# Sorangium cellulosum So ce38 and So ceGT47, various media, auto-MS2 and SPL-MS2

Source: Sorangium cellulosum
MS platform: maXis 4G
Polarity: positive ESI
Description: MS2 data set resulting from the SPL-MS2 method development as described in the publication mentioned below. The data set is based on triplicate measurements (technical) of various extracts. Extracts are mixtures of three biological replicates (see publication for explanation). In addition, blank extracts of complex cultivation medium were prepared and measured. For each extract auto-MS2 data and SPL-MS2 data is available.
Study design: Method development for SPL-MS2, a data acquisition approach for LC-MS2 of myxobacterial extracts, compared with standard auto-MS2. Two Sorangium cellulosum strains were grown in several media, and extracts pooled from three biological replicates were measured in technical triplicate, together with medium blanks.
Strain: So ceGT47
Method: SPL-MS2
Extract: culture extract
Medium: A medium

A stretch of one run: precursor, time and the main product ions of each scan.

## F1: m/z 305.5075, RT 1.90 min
MZ;Int.
188.069;5.6
200.107;8.0
217.135;40.9
218.137;7.1
244.143;8.4
245.129;100.0
246.132;16.0
279.164;5.1
287.151;11.2
294.184;11.4

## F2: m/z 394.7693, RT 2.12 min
MZ;Int.
175.120;45.5
185.165;75.4
198.124;39.5
226.119;100.0
240.134;67.6
286.187;64.4
327.130;35.7
355.160;59.5
379.695;72.9
380.195;39.5

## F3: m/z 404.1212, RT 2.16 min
MZ;Int.
175.120;48.7
185.166;61.6
213.161;36.9
226.119;100.0
327.129;42.4
338.179;36.7
355.164;46.0
390.208;35.0
393.696;54.2
402.208;80.8

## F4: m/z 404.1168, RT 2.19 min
MZ;Int.
185.164;67.5
216.096;41.0
226.119;76.9
258.108;44.3
300.827;54.4
333.179;49.8
344.223;78.9
344.722;43.4
394.895;75.2
402.208;100.0

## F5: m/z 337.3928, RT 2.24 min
MZ;Int.
173.129;28.1
183.113;10.2
185.166;8.7
201.124;15.8
228.171;15.3
244.129;16.4
254.187;6.9
261.156;100.0
262.159;15.4
328.202;8.0

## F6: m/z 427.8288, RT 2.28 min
MZ;Int.
185.165;54.7
226.118;85.9
355.161;46.7
356.858;52.6
357.189;47.2
368.203;36.1
402.209;45.1
403.895;100.0
404.229;59.6
418.240;66.4

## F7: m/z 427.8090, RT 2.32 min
MZ;Int.
185.166;59.5
226.118;78.4
328.115;63.5
356.857;95.2
357.189;62.8
357.862;77.0
393.698;60.1
403.893;73.0
404.228;100.0
418.237;89.2

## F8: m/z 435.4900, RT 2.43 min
MZ;Int.
183.149;37.6
201.123;24.6
211.145;40.6
230.151;30.0
246.145;24.0
255.177;46.3
327.203;32.6
335.199;61.1
335.702;24.2
343.197;100.0

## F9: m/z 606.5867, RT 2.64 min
MZ;Int.
357.224;17.8
405.730;20.2
474.242;18.6
499.255;16.3
524.194;19.0
557.309;100.0
557.810;90.2
558.311;29.8
597.772;30.1
598.275;17.8

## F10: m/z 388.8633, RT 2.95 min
MZ;Int.
166.061;18.2
207.125;33.3
219.150;30.0
228.114;9.6
235.119;100.0
236.121;16.0
273.135;50.8
296.124;13.5
301.130;31.9
319.140;8.4

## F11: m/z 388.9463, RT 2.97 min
MZ;Int.
166.063;15.6
207.124;42.6
219.151;29.7
228.113;13.5
235.119;100.0
236.122;22.3
273.135;42.4
301.129;41.7
302.132;12.3
334.187;11.4

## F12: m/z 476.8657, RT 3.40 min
MZ;Int.
226.117;22.6
233.165;72.8
261.160;28.0
340.181;41.7
355.892;100.0
450.732;29.2
451.236;22.9
452.917;51.6
453.252;29.1
467.257;24.4

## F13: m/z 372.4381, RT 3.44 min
MZ;Int.
187.108;16.1
201.123;17.5
226.156;22.8
244.165;100.0
245.169;16.9
282.182;13.3
300.192;17.4
331.197;64.6
332.201;15.2
340.181;16.9

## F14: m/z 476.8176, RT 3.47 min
MZ;Int.
199.181;68.9
227.176;43.1
236.091;10.1
237.097;4.8
249.160;20.8
253.119;100.0
254.121;8.3
277.156;17.0
356.861;5.3
366.200;8.8

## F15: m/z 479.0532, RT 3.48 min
MZ;Int.
199.181;69.4
227.176;38.2
233.165;15.3
249.161;21.3
253.119;100.0
254.121;13.4
277.154;16.6
413.759;14.4
429.254;16.4
453.252;13.2

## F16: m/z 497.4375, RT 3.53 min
MZ;Int.
182.081;50.1
253.167;100.0
270.192;47.6
283.129;48.5
315.167;20.3
325.150;25.7
341.266;30.2
369.260;37.7
397.730;20.6
479.258;21.9

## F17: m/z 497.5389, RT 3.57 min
MZ;Int.
182.082;43.4
253.166;100.0
270.192;77.3
283.128;68.9
341.266;44.9
352.234;24.0
369.260;60.7
397.728;30.5
441.951;53.7
442.285;42.6

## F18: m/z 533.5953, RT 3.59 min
MZ;Int.
227.103;37.9
239.115;23.6
257.124;45.2
356.145;51.7
358.159;28.1
367.173;23.5
455.212;34.1
467.735;33.7
476.740;100.0
477.241;64.5

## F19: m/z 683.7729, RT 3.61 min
MZ;Int.
226.119;20.2
227.176;12.4
261.120;8.9
341.146;10.4
358.172;100.0
359.174;18.2
452.507;9.4
452.759;6.2
457.240;11.2
489.274;8.8

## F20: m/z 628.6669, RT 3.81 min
MZ;Int.
199.181;27.2
204.098;35.0
227.176;98.9
228.135;19.7
303.166;43.9
326.244;100.0
327.203;15.5
327.247;20.6
402.234;13.9
425.311;28.7

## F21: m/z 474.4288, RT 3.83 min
MZ;Int.
195.080;22.4
223.108;24.5
283.060;100.0
328.234;20.0
354.176;33.7
357.209;22.2
408.722;18.9
439.264;20.2
464.225;31.4
467.260;20.5

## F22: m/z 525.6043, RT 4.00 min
MZ;Int.
245.129;24.5
292.141;35.1
303.163;99.0
317.161;53.7
352.698;26.3
361.198;46.9
366.696;31.4
389.193;100.0
426.224;38.2
429.747;25.1

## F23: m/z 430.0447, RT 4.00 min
MZ;Int.
211.147;14.3
253.166;100.0
254.168;23.0
270.193;52.1
303.163;18.6
318.149;13.4
341.266;19.3
352.234;23.8
369.260;13.2
426.281;19.8

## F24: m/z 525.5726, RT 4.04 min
MZ;Int.
292.140;47.1
303.164;100.0
317.160;68.7
317.663;29.1
352.697;28.8
361.198;35.7
389.192;94.3
426.224;43.2
476.939;22.3
491.801;25.3

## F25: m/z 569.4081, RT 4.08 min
MZ;Int.
227.103;18.1
257.125;27.4
356.145;42.4
368.158;15.1
455.213;21.9
467.735;19.2
468.233;15.6
476.740;100.0
477.241;49.4
477.741;17.9

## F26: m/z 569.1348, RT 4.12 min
MZ;Int.
227.103;19.8
257.125;33.2
356.145;40.1
385.182;14.3
455.213;27.1
467.735;17.6
468.234;12.3
476.741;100.0
477.241;40.3
477.743;19.8

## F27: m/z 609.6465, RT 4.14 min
MZ;Int.
185.129;18.7
313.150;10.4
441.208;8.6
443.735;100.0
444.237;44.6
444.738;12.1
446.261;9.7
512.245;13.0
517.269;24.4
517.770;18.3

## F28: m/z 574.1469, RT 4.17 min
MZ;Int.
212.103;43.1
244.093;20.0
261.120;45.2
308.171;72.9
324.119;17.9
341.145;58.6
351.213;17.3
358.172;100.0
359.174;20.5
379.209;88.8

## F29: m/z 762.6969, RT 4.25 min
MZ;Int.
261.123;63.0
296.197;34.5
360.191;100.0
395.265;26.4
431.265;37.4
459.260;93.0
558.328;43.5
573.810;30.0
574.312;30.5
673.356;27.4

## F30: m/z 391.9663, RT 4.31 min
MZ;Int.
199.181;57.5
226.119;17.5
227.067;13.3
227.175;100.0
228.178;18.6
243.109;15.9
324.119;13.0
326.243;36.8
341.146;27.0
358.172;20.4

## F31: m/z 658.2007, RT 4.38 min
MZ;Int.
249.160;39.7
271.060;23.9
373.208;24.9
433.112;35.9
510.791;16.5
519.794;100.0
520.297;63.1
520.796;30.2
624.408;27.3
638.672;17.1

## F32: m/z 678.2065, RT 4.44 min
MZ;Int.
213.160;4.6
254.152;5.9
323.208;7.2
351.203;32.1
352.207;6.6
369.212;9.6
466.265;100.0
467.268;23.0
468.271;4.8
563.354;7.6

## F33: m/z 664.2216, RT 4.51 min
MZ;Int.
227.103;29.6
356.145;41.0
455.213;21.5
467.734;25.9
518.235;25.1
524.277;23.4
568.296;21.9
607.296;100.0
607.797;61.7
608.298;30.4

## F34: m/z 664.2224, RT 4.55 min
MZ;Int.
356.146;36.1
455.213;20.7
467.733;24.3
524.277;19.5
568.295;21.0
598.785;30.8
607.296;100.0
607.796;75.3
608.299;22.3
646.327;37.1

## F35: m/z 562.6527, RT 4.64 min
MZ;Int.
187.108;100.0
188.110;5.8
201.124;9.8
217.134;7.6
229.119;37.3
245.130;13.3
330.182;6.0
334.176;40.4
335.179;10.5
376.185;11.7

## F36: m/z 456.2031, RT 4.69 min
MZ;Int.
187.145;35.4
197.130;39.4
215.139;38.5
282.181;25.3
286.151;30.0
292.680;100.0
293.181;30.2
416.260;30.2
421.256;27.5
438.282;21.0

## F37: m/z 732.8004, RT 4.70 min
MZ;Int.
185.165;12.0
213.160;37.8
326.183;10.3
326.244;13.6
569.777;100.0
570.279;58.1
570.780;22.3
626.320;52.9
626.820;41.0
627.320;19.8

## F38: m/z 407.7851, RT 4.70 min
MZ;Int.
166.087;24.0
197.129;20.2
198.113;19.6
225.124;21.9
232.096;12.1
243.134;100.0
244.138;17.5
279.171;60.9
280.174;13.8
345.180;23.9

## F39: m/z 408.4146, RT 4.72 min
MZ;Int.
166.086;18.4
197.128;16.7
225.123;16.0
243.134;100.0
244.137;15.1
279.171;44.3
280.173;10.6
345.181;17.2
390.201;8.7
391.186;11.6

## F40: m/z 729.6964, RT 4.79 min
MZ;Int.
197.128;24.3
213.159;23.3
327.202;29.7
355.197;100.0
426.235;49.2
426.271;54.1
454.265;93.8
497.307;22.3
525.302;62.2
630.324;34.1

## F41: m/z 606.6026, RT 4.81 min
MZ;Int.
199.109;17.2
227.103;69.9
244.129;56.9
247.144;24.7
277.118;27.3
295.129;19.5
392.181;100.0
542.284;20.1
550.274;41.1
550.776;22.9

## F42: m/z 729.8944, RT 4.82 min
MZ;Int.
197.130;28.8
256.128;27.9
327.203;34.3
355.196;100.0
426.234;45.6
426.271;72.3
454.264;80.0
455.266;32.6
525.302;60.1
630.323;49.5

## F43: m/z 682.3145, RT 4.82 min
MZ;Int.
228.135;47.2
299.172;100.0
300.173;24.0
356.144;16.8
384.261;10.8
385.183;18.2
412.256;11.8
455.212;18.7
476.740;19.0
477.240;16.3

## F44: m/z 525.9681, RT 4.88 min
MZ;Int.
191.119;32.1
199.108;30.4
227.103;100.0
277.118;38.7
347.192;38.6
372.700;35.3
374.171;74.6
417.224;84.1
417.724;58.9
487.256;30.0

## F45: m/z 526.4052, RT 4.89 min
MZ;Int.
191.118;30.7
199.108;24.3
227.103;92.9
277.119;23.3
347.192;54.0
372.699;23.4
374.170;83.3
417.223;100.0
417.725;40.9
500.264;23.5

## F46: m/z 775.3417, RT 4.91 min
MZ;Int.
213.160;77.1
312.228;100.0
313.231;20.6
425.312;19.7
562.770;72.7
563.270;54.5
563.773;14.4
571.282;12.7
619.310;42.1
619.813;25.7

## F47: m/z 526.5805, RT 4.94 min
MZ;Int.
191.118;23.6
199.109;27.1
227.103;88.3
242.188;21.0
347.192;41.5
372.700;23.5
374.171;76.6
417.224;100.0
417.725;24.6
418.229;22.3

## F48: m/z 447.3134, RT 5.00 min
MZ;Int.
169.098;26.3
203.140;15.4
217.133;31.9
218.137;7.1
245.129;36.7
246.131;8.1
282.181;6.8
300.192;100.0
301.195;18.1
316.165;13.0

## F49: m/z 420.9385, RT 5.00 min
MZ;Int.
181.098;15.3
199.181;60.4
227.176;97.6
228.178;23.4
238.119;52.5
256.129;47.1
298.212;100.0
299.215;21.3
327.203;24.2
341.219;18.2

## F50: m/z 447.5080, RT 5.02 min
MZ;Int.
169.097;17.7
203.139;19.7
217.134;28.4
245.128;37.0
246.132;8.5
282.182;5.8
300.192;100.0
301.195;17.2
316.164;18.6
429.248;6.1

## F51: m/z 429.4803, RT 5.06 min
MZ;Int.
185.103;13.3
213.123;48.2
217.134;73.4
218.137;11.9
237.136;24.2
245.129;26.8
254.161;100.0
255.163;13.3
369.224;33.8
401.229;23.4

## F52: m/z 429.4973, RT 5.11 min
MZ;Int.
185.104;28.7
213.124;76.7
217.134;90.4
237.136;22.4
245.130;19.2
254.162;100.0
352.198;17.5
369.225;20.7
401.229;47.2
402.232;14.1

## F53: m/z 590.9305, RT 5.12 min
MZ;Int.
169.134;16.1
197.129;44.2
217.137;24.7
245.131;15.2
249.127;17.5
342.184;6.0
346.179;100.0
347.182;18.7
348.178;8.1
459.262;6.0

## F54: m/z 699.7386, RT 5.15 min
MZ;Int.
227.103;15.5
356.145;18.9
455.213;13.7
467.735;9.4
518.235;14.4
598.290;8.5
598.787;12.2
607.296;100.0
607.797;64.9
608.297;21.3

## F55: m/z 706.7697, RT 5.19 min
MZ;Int.
313.151;42.1
329.182;39.9
357.176;35.2
410.239;35.2
412.218;38.6
428.249;100.0
540.276;56.1
541.332;74.2
666.370;34.9
669.319;56.1

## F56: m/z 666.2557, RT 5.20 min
MZ;Int.
185.129;19.7
313.150;11.6
332.196;10.7
441.209;12.0
500.276;100.0
500.777;65.2
501.278;16.3
512.246;13.3
573.810;51.2
574.311;28.8

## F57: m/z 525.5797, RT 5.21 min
MZ;Int.
229.155;79.0
251.151;10.5
279.146;10.5
382.190;100.0
383.192;26.1
392.231;9.0
495.271;17.7
496.277;10.5
500.277;25.4
500.780;9.3

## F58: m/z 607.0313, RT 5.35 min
MZ;Int.
183.150;21.3
211.146;15.2
251.151;16.5
295.165;16.3
382.190;100.0
383.194;23.8
392.219;34.3
402.217;22.5
402.718;15.7
495.273;63.9

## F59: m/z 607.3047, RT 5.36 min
MZ;Int.
295.163;21.8
382.190;100.0
383.193;21.4
392.218;41.5
402.216;19.4
450.738;19.1
485.279;26.5
495.274;64.0
496.276;21.0
520.290;31.4

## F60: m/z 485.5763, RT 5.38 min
MZ;Int.
199.108;24.6
227.103;58.0
239.151;30.2
316.129;30.8
328.198;30.1
345.225;22.6
413.182;19.6
428.737;100.0
429.238;73.9
444.293;46.0

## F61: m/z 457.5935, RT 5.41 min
MZ;Int.
185.166;76.2
186.168;6.7
213.160;100.0
214.163;13.7
229.158;3.1
245.186;65.6
246.189;7.5
326.244;6.7
327.247;3.7
344.254;5.1

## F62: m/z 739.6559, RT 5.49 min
MZ;Int.
199.181;41.0
227.175;39.1
299.171;54.2
341.219;98.6
356.144;46.4
412.255;100.0
413.256;41.0
455.212;45.8
476.740;32.6
525.339;37.7

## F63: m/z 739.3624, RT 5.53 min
MZ;Int.
227.176;26.3
299.171;45.2
341.218;57.4
356.144;19.5
412.254;100.0
413.257;23.9
455.212;25.3
476.741;19.6
497.344;19.8
525.337;23.0

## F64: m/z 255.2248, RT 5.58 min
MZ;Int.
171.081;5.2
181.065;21.5
182.070;4.5
199.076;100.0
200.079;12.1
209.061;6.2
227.071;77.7
228.074;14.7
237.055;32.0
238.059;7.0

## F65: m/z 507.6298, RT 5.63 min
MZ;Int.
201.123;15.1
217.133;7.1
229.118;17.6
245.129;8.6
255.066;100.0
256.068;12.4
267.147;7.5
310.212;4.2
342.209;5.3
493.257;4.4

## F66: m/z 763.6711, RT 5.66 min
MZ;Int.
282.181;31.1
316.165;18.2
376.186;18.0
387.223;100.0
388.226;16.8
473.239;16.6
534.291;25.9
544.274;31.4
657.360;29.7
658.362;12.5

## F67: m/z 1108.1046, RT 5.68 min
MZ;Int.
259.082;8.9
295.102;10.6
321.083;11.3
421.346;55.8
422.349;20.0
439.357;100.0
440.360;31.2
457.367;47.7
458.369;17.2
597.371;10.9

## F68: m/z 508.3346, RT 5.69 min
MZ;Int.
217.133;88.6
218.137;14.6
245.129;100.0
246.133;16.8
263.139;31.8
264.142;5.1
360.193;19.1
361.196;10.1
392.196;21.0
393.200;7.8

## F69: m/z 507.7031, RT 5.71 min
MZ;Int.
217.134;70.3
218.137;7.1
245.129;100.0
246.131;12.4
263.139;34.8
264.143;6.7
360.191;19.8
361.197;7.0
392.196;18.8
393.199;5.4

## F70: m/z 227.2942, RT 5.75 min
MZ;Int.
154.160;37.6
155.164;6.6
168.139;5.6
170.103;4.1
181.168;3.3
182.154;6.3
184.121;13.7
185.127;4.0
199.181;100.0
200.184;8.9

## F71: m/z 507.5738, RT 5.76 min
MZ;Int.
217.134;70.2
218.137;14.5
245.129;100.0
246.132;17.7
263.139;28.6
264.144;6.3
360.192;20.8
361.194;7.0
392.196;20.7
393.201;5.6

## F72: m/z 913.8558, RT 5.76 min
MZ;Int.
327.202;13.6
355.197;32.1
426.233;34.8
539.318;20.3
630.324;100.0
631.326;40.6
638.384;36.5
639.389;13.6
709.422;24.3
729.390;12.6

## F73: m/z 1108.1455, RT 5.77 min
MZ;Int.
339.093;9.9
421.346;67.7
422.349;19.2
423.360;10.7
439.357;100.0
440.360;36.9
457.367;17.7
571.399;10.2
597.378;12.2
615.387;12.6

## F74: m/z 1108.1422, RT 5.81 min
MZ;Int.
227.176;74.8
421.345;57.0
422.349;27.2
423.359;11.4
439.356;100.0
440.359;33.2
457.367;21.5
571.398;11.6
597.376;12.0
615.388;13.7

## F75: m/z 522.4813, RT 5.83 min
MZ;Int.
159.092;25.9
214.097;82.2
283.125;23.1
319.111;67.7
328.143;25.7
336.138;42.3
345.170;100.0
346.175;31.9
356.140;20.6
376.132;19.9

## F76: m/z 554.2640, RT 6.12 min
MZ;Int.
215.139;34.2
221.129;97.3
227.114;100.0
231.114;50.8
243.134;47.2
249.123;67.7
267.109;30.2
338.146;33.9
356.157;64.8
469.239;35.4

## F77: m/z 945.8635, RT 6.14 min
MZ;Int.
381.314;9.6
421.346;74.3
422.349;19.7
423.360;10.4
439.356;100.0
440.359;34.2
457.367;19.2
571.395;9.8
597.378;8.6
615.388;9.6

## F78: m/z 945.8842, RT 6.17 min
MZ;Int.
381.313;9.1
421.345;59.5
422.350;26.4
423.361;13.1
439.356;100.0
440.359;27.2
441.367;9.5
457.367;15.6
571.398;11.5
615.389;8.2

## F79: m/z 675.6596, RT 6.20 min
MZ;Int.
169.098;7.6
229.119;7.7
300.192;100.0
301.195;15.8
316.166;5.0
376.187;10.4
447.259;19.4
448.263;6.2
473.238;5.1
544.276;6.1

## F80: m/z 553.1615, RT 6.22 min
MZ;Int.
183.149;33.7
185.164;16.5
199.181;19.6
211.144;37.4
213.160;16.8
226.119;10.2
245.188;22.0
342.239;100.0
343.240;11.6
488.211;19.3

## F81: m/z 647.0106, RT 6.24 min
MZ;Int.
219.150;27.8
227.176;15.1
244.129;36.4
247.145;94.7
248.147;11.2
326.244;14.6
360.228;100.0
361.231;24.6
445.316;12.5
473.312;42.6

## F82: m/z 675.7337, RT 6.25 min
MZ;Int.
169.098;7.2
229.118;13.3
300.192;100.0
301.195;18.6
316.165;5.9
376.185;10.5
388.150;6.8
447.259;23.5
448.263;5.5
544.277;5.5

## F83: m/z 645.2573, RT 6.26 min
MZ;Int.
219.149;22.0
227.175;18.9
244.129;69.6
247.145;80.7
326.243;15.0
360.228;100.0
361.231;19.3
445.317;12.5
473.312;32.2
573.250;14.4

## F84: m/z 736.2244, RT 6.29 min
MZ;Int.
225.124;39.5
243.135;33.0
279.133;74.1
625.823;66.1
629.323;33.4
679.881;45.2
680.382;31.3
728.386;100.0
728.889;88.3
729.391;36.5

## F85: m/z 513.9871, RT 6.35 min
MZ;Int.
188.071;82.0
199.181;66.6
205.098;76.2
227.176;87.4
256.129;76.5
276.134;55.0
298.212;100.0
327.203;57.6
355.197;50.4
426.234;41.5

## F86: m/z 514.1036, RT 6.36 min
MZ;Int.
188.071;60.6
199.181;37.8
205.098;54.4
227.176;70.3
256.129;54.2
276.134;41.5
298.213;100.0
327.203;44.1
355.197;56.7
426.234;42.0

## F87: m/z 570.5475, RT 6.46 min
MZ;Int.
184.073;100.0
258.110;13.0
412.208;51.5
413.215;14.6
452.240;42.9
453.240;10.0
534.317;42.4
535.321;17.7
552.329;77.4
553.333;17.1

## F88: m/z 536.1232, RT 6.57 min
MZ;Int.
211.144;37.9
226.119;75.1
268.166;59.0
276.134;37.6
277.118;35.2
294.145;26.5
353.254;36.1
374.171;58.9
391.197;100.0
393.249;35.2

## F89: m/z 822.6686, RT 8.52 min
MZ;Int.
236.110;56.2
293.098;91.9
293.132;100.0
294.102;16.6
294.136;15.4
311.109;22.4
567.210;40.4
568.212;16.2
585.222;75.6
586.222;31.6

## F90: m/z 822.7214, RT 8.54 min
MZ;Int.
236.111;59.4
237.114;13.0
293.098;100.0
293.132;99.0
294.135;22.5
311.109;24.2
380.163;14.8
567.211;45.2
585.221;83.3
586.224;27.0

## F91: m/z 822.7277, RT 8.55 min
MZ;Int.
236.111;60.6
293.098;100.0
293.132;96.6
294.101;13.1
294.135;21.4
311.109;26.0
380.163;19.1
567.211;38.6
585.222;79.9
586.223;26.9

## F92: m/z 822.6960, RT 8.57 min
MZ;Int.
236.111;46.9
293.098;90.3
293.132;100.0
294.134;14.9
311.108;22.7
380.163;15.0
567.210;44.6
568.214;14.8
585.222;77.7
586.226;27.5

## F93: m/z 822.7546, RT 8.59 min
MZ;Int.
236.111;56.1
293.099;92.5
293.132;100.0
294.134;18.3
311.108;25.5
380.165;20.8
567.211;34.2
568.215;17.3
585.221;76.4
586.226;25.8

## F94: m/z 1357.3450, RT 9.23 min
MZ;Int.
321.082;18.4
423.361;69.5
424.364;31.7
441.372;100.0
442.375;44.2
599.392;36.7
617.403;21.5
635.414;28.0
959.522;30.6
960.524;19.2

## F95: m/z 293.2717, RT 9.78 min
MZ;Int.
236.111;100.0
237.113;14.1
238.109;5.2
265.138;10.1

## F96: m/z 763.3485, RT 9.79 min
MZ;Int.
215.179;11.2
233.190;10.6
236.110;16.2
293.131;19.9
405.352;13.2
423.362;100.0
424.365;14.7
441.373;79.8
442.376;16.8
599.393;15.6

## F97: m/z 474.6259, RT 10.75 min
MZ;Int.
332.222;30.6
342.206;15.1
360.216;38.3
368.294;27.6
394.310;20.8
420.289;15.5
438.300;50.1
439.301;16.9
456.310;100.0
457.313;34.4

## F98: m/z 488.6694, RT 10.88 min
MZ;Int.
146.082;57.4
188.091;12.6
346.238;21.3
364.248;19.4
374.234;24.5
382.309;20.7
392.241;37.9
452.315;17.3
470.326;100.0
471.329;34.5

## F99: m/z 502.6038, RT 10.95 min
MZ;Int.
160.097;100.0
161.099;17.4
202.107;26.3
270.171;16.1
378.264;75.0
379.267;15.5
388.246;11.5
406.259;66.6
407.260;21.1
484.341;32.7

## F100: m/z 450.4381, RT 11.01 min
MZ;Int.
217.195;3.6
235.206;2.6
278.247;13.0
279.252;5.0
309.242;100.0
310.246;20.5

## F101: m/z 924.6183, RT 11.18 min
MZ;Int.
370.310;4.8
440.313;6.2
441.300;7.2
458.325;71.6
459.328;21.4
476.336;100.0
477.340;36.2
478.342;7.2
516.366;11.5
517.373;5.9

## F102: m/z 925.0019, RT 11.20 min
MZ;Int.
458.325;25.4
459.329;11.2
476.335;69.6
477.340;18.9
516.367;100.0
517.370;21.5
518.374;8.8
695.389;6.0
875.333;5.2
878.469;5.0

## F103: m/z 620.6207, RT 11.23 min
MZ;Int.
250.126;58.3
278.121;20.6
354.187;15.4
372.198;25.3
396.197;13.6
516.369;100.0
517.369;41.2
566.291;25.5
584.301;29.0
602.313;55.1

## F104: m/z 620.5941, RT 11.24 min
MZ;Int.
250.126;33.0
278.122;11.4
354.187;14.1
372.198;20.7
516.368;100.0
517.371;22.9
518.374;10.7
584.302;22.1
585.305;11.5
602.312;25.7

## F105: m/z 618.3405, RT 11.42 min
MZ;Int.
346.126;5.5
495.261;4.7
504.368;9.1
522.247;21.1
523.250;6.0
545.977;4.9
546.654;4.7
564.855;6.4
600.326;10.0
618.340;100.0

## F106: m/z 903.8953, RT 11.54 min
MZ;Int.
280.267;3.1
311.258;100.0
312.261;24.6
313.262;4.4
452.275;21.0
453.279;5.7

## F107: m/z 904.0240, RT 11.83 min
MZ;Int.
216.062;4.4
280.263;4.9
311.258;52.8
312.261;14.9
391.224;7.0
434.267;25.4
435.269;7.0
452.277;100.0
453.280;29.3
454.282;4.8

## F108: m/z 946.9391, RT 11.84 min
MZ;Int.
216.064;4.8
311.258;51.5
312.262;14.0
391.223;6.9
434.266;24.9
435.268;5.1
452.277;100.0
453.278;25.4
454.281;4.5
556.326;4.4

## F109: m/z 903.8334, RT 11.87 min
MZ;Int.
280.262;5.2
296.088;7.3
311.258;31.9
312.260;8.0
391.223;7.2
434.267;13.2
435.267;5.9
452.276;100.0
453.277;20.7
478.734;5.7

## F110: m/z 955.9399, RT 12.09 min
MZ;Int.
337.273;100.0
338.276;25.3
339.279;2.7
478.292;32.5
479.295;10.1

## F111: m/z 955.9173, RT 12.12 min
MZ;Int.
337.273;100.0
338.277;31.7
339.279;3.3
478.292;35.8
479.294;11.3
480.296;2.2
520.339;2.8

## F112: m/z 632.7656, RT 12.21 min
MZ;Int.
222.095;11.2
250.126;100.0
251.129;14.2
278.121;27.0
442.203;26.0
460.213;14.9
578.328;10.8
596.339;25.8
597.342;12.0
614.348;14.6

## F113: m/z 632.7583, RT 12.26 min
MZ;Int.
222.094;13.6
250.126;100.0
278.121;25.3
442.203;20.9
460.214;16.2
560.318;13.0
578.328;14.6
596.338;31.7
597.342;12.3
614.349;11.4

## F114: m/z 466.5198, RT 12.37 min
MZ;Int.
294.281;5.9
325.274;100.0
326.277;23.8
327.280;4.3

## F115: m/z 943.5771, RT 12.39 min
MZ;Int.
325.273;55.1
326.274;19.0
337.273;48.9
338.275;14.7
460.280;31.2
466.291;69.3
467.295;26.5
478.292;100.0
479.295;20.2
480.297;10.7

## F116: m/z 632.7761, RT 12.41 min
MZ;Int.
250.127;100.0
251.130;15.2
278.121;24.4
354.188;15.3
372.198;13.6
460.214;18.1
578.329;19.7
596.340;31.0
597.343;14.1
614.351;26.8

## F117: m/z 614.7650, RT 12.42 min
MZ;Int.
250.126;100.0
251.129;16.5
278.121;29.2
354.187;11.5
372.199;14.2
442.204;12.5
460.214;21.0
578.328;22.1
579.331;11.0
596.340;38.2

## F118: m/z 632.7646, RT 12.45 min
MZ;Int.
250.127;100.0
251.129;13.3
278.121;22.7
372.199;11.9
460.215;20.2
578.330;17.7
596.341;34.9
597.344;13.3
614.351;29.9
615.354;11.3
